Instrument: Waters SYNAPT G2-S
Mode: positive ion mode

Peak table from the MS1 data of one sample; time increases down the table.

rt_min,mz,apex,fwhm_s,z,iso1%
7.44,532.233,3.3e2,12,-,-
7.46,269.300,5.8e2,32,-,-
7.46,837.224,5.2e2,12,1,49
7.46,332.351,3.5e2,18,-,-
7.46,303.064,3.3e2,12,-,-
7.46,291.081,3.0e2,19,-,-
7.48,377.092,5.8e2,13,-,-
7.48,526.423,3.8e2,23,-,-
7.50,346.200,2.9e2,12,-,-
7.50,570.448,2.8e2,40,-,-
7.53,209.150,5.5e2,30,-,-
7.53,402.401,5.2e2,9,-,-
7.53,544.164,4.4e2,23,-,-
7.53,290.069,4.2e2,18,-,-
7.56,422.189,6.0e2,24,-,-
7.56,408.174,5.2e2,54,-,-
7.56,363.369,4.8e2,14,-,-
7.56,401.131,4.6e2,14,-,-
7.56,738.615,4.1e2,27,1,69
7.56,311.166,3.5e2,18,-,-
7.56,319.126,3.4e2,30,-,-
7.56,461.198,3.4e2,31,-,-
7.56,479.209,3.0e2,29,-,-
7.56,466.224,2.8e2,7,-,-
7.58,417.106,3.9e2,10,-,-
7.58,488.200,3.7e2,16,-,-
7.58,394.435,3.6e2,27,-,-
7.58,387.091,3.5e2,22,-,-
7.58,570.592,3.5e2,23,-,-
7.58,691.594,3.2e2,11,-,-
7.58,261.128,3.0e2,10,-,-
7.58,228.102,2.7e2,42,-,-
7.59,344.109,5.7e2,22,-,-
7.59,180.100,4.3e2,58,-,-
7.59,361.116,4.1e2,6,-,-
7.59,472.165,3.1e2,16,-,-
7.59,409.177,2.7e2,16,-,-
7.59,395.162,2.7e2,46,-,-
7.61,299.105,3.8e2,21,-,-
7.61,345.093,3.7e2,15,-,-
7.61,166.105,2.7e2,23,-,-
7.63,488.503,3.0e2,23,-,-
7.63,435.171,2.8e2,32,-,-
7.65,303.062,3.3e2,45,-,-
7.65,300.213,3.3e2,24,-,-
7.65,705.123,3.2e2,13,-,-
7.66,457.155,6.6e2,32,1,43
7.68,276.104,5.3e2,23,-,-
7.68,512.407,5.2e2,21,-,-
7.68,387.092,4.7e2,60,-,-
7.68,681.567,4.7e2,19,-,-
7.68,387.121,4.5e2,34,-,-
7.68,474.460,3.2e2,15,-,-
7.70,537.157,4.6e2,14,-,-
7.70,303.084,4.1e2,10,-,-
7.70,413.259,4.0e2,37,-,-
7.70,361.125,3.7e2,5,-,-
7.70,603.271,3.6e2,18,-,-
7.70,365.103,3.6e2,9,-,-
7.70,185.060,3.5e2,14,-,-
7.70,308.183,3.4e2,6,-,-
7.70,814.590,3.2e2,41,-,-
7.70,229.047,2.9e2,23,-,-
7.70,648.282,2.9e2,20,-,-
7.71,506.269,5.5e2,16,-,-
7.71,318.072,4.7e2,9,-,-
7.71,251.097,3.1e2,23,-,-
7.71,366.161,3.0e2,10,-,-
7.73,403.093,6.3e2,17,1,29
7.73,393.240,4.2e2,11,-,-
7.73,225.141,4.1e2,7,-,-
7.73,337.134,4.1e2,11,-,-
7.73,371.118,3.8e2,58,-,-
7.73,329.100,3.5e2,57,-,-
7.73,799.245,3.2e2,19,-,-
7.73,651.558,3.2e2,16,-,-
7.75,666.577,5.8e2,31,-,-
7.75,335.336,4.6e2,64,-,-
7.75,322.163,3.7e2,56,-,-
7.75,740.382,3.3e2,14,-,-
7.77,226.177,6.2e2,23,-,-
7.77,691.588,5.8e2,27,-,-
7.77,283.086,4.2e2,18,-,-
7.77,304.081,3.1e2,15,-,-
7.77,181.167,3.1e2,32,-,-
7.77,488.197,2.7e2,30,-,-
7.78,501.191,3.7e2,16,-,-
7.80,763.214,4.4e2,13,-,-
7.80,801.238,4.2e2,28,-,-
7.80,517.163,4.0e2,17,-,-
7.80,208.094,3.9e2,28,-,-
7.80,404.204,3.5e2,14,-,-
7.80,209.151,3.4e2,20,-,-
7.80,332.056,3.3e2,39,-,-
7.80,296.128,3.1e2,17,-,-
7.80,779.146,2.9e2,17,-,-
7.83,278.101,5.0e2,8,-,-
7.85,305.060,4.0e2,15,-,-
7.85,764.618,3.9e2,8,-,-
7.86,291.081,3.6e2,29,-,-
7.90,530.524,4.3e2,9,-,-
7.90,474.456,2.9e2,13,-,-
7.90,559.238,2.8e2,25,-,-
7.91,762.198,4.7e2,10,-,-
7.91,240.229,3.4e2,28,-,-
7.91,312.359,3.0e2,20,-,-
7.91,335.339,3.0e2,20,-,-
7.91,299.108,2.9e2,9,-,-
7.93,403.096,5.2e2,13,-,-
7.93,500.475,3.3e2,21,-,-
7.93,269.302,2.9e2,6,-,-
7.95,544.167,3.4e2,22,-,-
7.97,837.227,5.0e2,28,-,-
7.97,253.115,3.9e2,42,-,-
7.97,336.149,3.4e2,8,-,-
7.97,707.581,2.9e2,15,-,-
7.97,180.061,2.8e2,27,-,-
7.98,689.187,2.8e2,30,-,-
7.98,361.136,2.8e2,19,-,-
8.00,346.070,4.7e2,10,-,-
8.00,226.175,4.2e2,5,-,-
8.00,526.422,3.7e2,13,-,-
8.00,361.067,3.3e2,16,-,-
8.00,570.587,2.9e2,28,-,-
8.02,613.173,5.0e2,14,-,-
8.03,376.352,4.2e2,21,-,-
8.03,316.085,3.8e2,11,-,-
8.03,289.085,3.5e2,32,-,-
8.03,361.123,3.3e2,6,-,-
8.05,682.567,3.7e2,6,-,-
8.05,482.397,3.6e2,17,-,-
8.07,688.184,5.4e2,14,-,-
8.10,415.030,4.4e2,26,-,-
8.10,422.188,4.2e2,16,-,-
8.10,695.619,4.0e2,27,-,-
8.10,349.324,3.6e2,26,-,-
8.10,400.135,3.3e2,67,-,-
8.10,241.114,3.0e2,6,-,-
8.11,377.094,5.1e2,19,-,-
8.11,470.130,3.2e2,16,-,-
8.13,432.172,5.9e2,41,-,-
8.13,259.055,3.4e2,21,-,-
8.13,353.210,3.2e2,12,-,-
8.17,473.134,3.4e2,10,-,-
8.17,837.233,3.0e2,15,-,-
8.17,763.214,2.7e2,9,-,-
8.18,503.099,2.7e2,33,-,-
8.18,528.506,2.7e2,30,-,-
8.20,488.503,3.1e2,40,-,-
8.20,176.873,2.9e2,11,-,-
8.22,393.243,5.0e2,18,-,-
8.22,363.368,2.8e2,26,-,-
8.23,282.050,3.5e2,6,-,-
8.25,300.214,3.1e2,5,-,-
8.25,792.665,2.9e2,10,-,-
8.27,401.212,5.7e2,6,-,-
8.29,612.179,5.3e2,6,-,-
8.29,417.106,4.8e2,10,-,-
8.29,447.131,4.3e2,52,-,-
8.30,258.276,5.0e2,18,-,-
8.32,799.238,4.9e2,65,-,-
8.32,353.215,4.2e2,18,-,-
8.32,528.188,3.8e2,15,-,-
8.34,666.583,4.6e2,8,-,-
8.34,470.127,3.3e2,15,-,-
8.37,338.158,4.5e2,24,-,-
8.37,252.120,3.6e2,21,-,-
8.37,781.138,3.2e2,37,-,-
8.37,277.101,2.9e2,8,-,-
8.38,344.107,5.3e2,7,-,-
8.38,401.116,4.0e2,28,-,-
8.38,415.029,3.3e2,24,-,-
8.38,526.422,3.2e2,22,-,-
8.38,222.071,2.8e2,43,-,-
8.38,139.121,2.8e2,5,-,-
8.38,474.180,2.7e2,11,-,-
8.40,316.081,6.4e2,22,-,-
8.40,303.101,4.5e2,8,-,-
8.40,447.126,4.4e2,5,-,-
8.40,185.060,3.1e2,16,-,-
8.40,122.079,3.0e2,39,-,-
8.40,350.194,2.9e2,11,-,-
8.42,346.127,6.2e2,27,-,-
8.42,779.141,3.6e2,15,-,-
8.42,811.417,3.5e2,29,-,-
8.42,689.186,3.5e2,21,-,-
8.42,210.071,3.4e2,67,-,-
8.42,502.489,3.4e2,10,-,-
8.42,395.189,3.1e2,44,-,-
8.42,474.457,3.1e2,21,-,-
8.43,366.404,3.9e2,51,-,-
8.43,570.588,3.4e2,26,-,-
8.43,236.087,3.3e2,28,-,-
8.43,319.127,3.2e2,40,-,-
8.45,420.234,4.4e2,46,-,-
8.45,404.091,4.3e2,15,1,34
8.45,332.058,4.3e2,14,-,-
8.45,336.150,3.9e2,6,-,-
8.45,348.082,3.8e2,15,-,-
8.45,169.047,3.0e2,30,-,-
